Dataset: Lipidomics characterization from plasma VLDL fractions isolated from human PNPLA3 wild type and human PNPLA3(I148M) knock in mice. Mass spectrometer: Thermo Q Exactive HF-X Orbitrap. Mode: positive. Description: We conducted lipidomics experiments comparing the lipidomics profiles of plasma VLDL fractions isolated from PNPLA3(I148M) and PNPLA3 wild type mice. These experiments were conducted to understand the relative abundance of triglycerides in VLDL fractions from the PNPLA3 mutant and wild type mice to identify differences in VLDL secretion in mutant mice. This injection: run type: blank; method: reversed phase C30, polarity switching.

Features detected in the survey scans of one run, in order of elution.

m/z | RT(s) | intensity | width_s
743.678 | 1101 | 2.2e5 | 18
293.172 | 1101 | 1.8e5 | 10
705.723 | 1102 | 2.3e5 | 4
210.160 | 1102 | 2.2e5 | 26
226.099 | 1102 | 1.9e5 | 9
295.249 | 1102 | 1.8e5 | 10
406.293 | 1102 | 1.7e5 | 8
1664.462 | 1103 | 4.3e5 | 4
537.526 | 1103 | 3.9e5 | 45
577.547 | 1103 | 2.6e5 | 35
219.145 | 1103 | 2.6e5 | 15
740.578 | 1103 | 2.5e5 | 47
532.528 | 1103 | 1.5e5 | 7
257.136 | 1104 | 1.9e5 | 13
294.155 | 1105 | 2.5e5 | 49
294.939 | 1105 | 1.5e5 | 4
327.178 | 1106 | 2.2e5 | 50
393.334 | 1106 | 1.7e5 | 9
263.187 | 1106 | 1.5e5 | 10
407.335 | 1107 | 2.0e5 | 6
329.157 | 1107 | 1.9e5 | 6
268.176 | 1108 | 1.8e5 | 4
453.398 | 1108 | 1.7e5 | 10
582.565 | 1108 | 1.5e5 | 8
1025.934 | 1108 | 3.6e5 | 6
1051.950 | 1108 | 2.9e5 | 6
313.996 | 1108 | 2.8e5 | 20
565.558 | 1108 | 2.2e5 | 13
287.146 | 1108 | 1.8e5 | 4
257.172 | 1108 | 1.8e5 | 5
283.213 | 1109 | 2.5e5 | 47
289.162 | 1109 | 2.3e5 | 20
592.589 | 1109 | 2.2e5 | 11
814.715 | 1109 | 2.2e5 | 19
280.176 | 1109 | 1.9e5 | 5
1142.018 | 1110 | 3.0e5 | 4
227.100 | 1110 | 2.9e5 | 26
243.019 | 1110 | 2.3e5 | 5
202.138 | 1110 | 2.2e5 | 19
212.176 | 1110 | 1.9e5 | 7
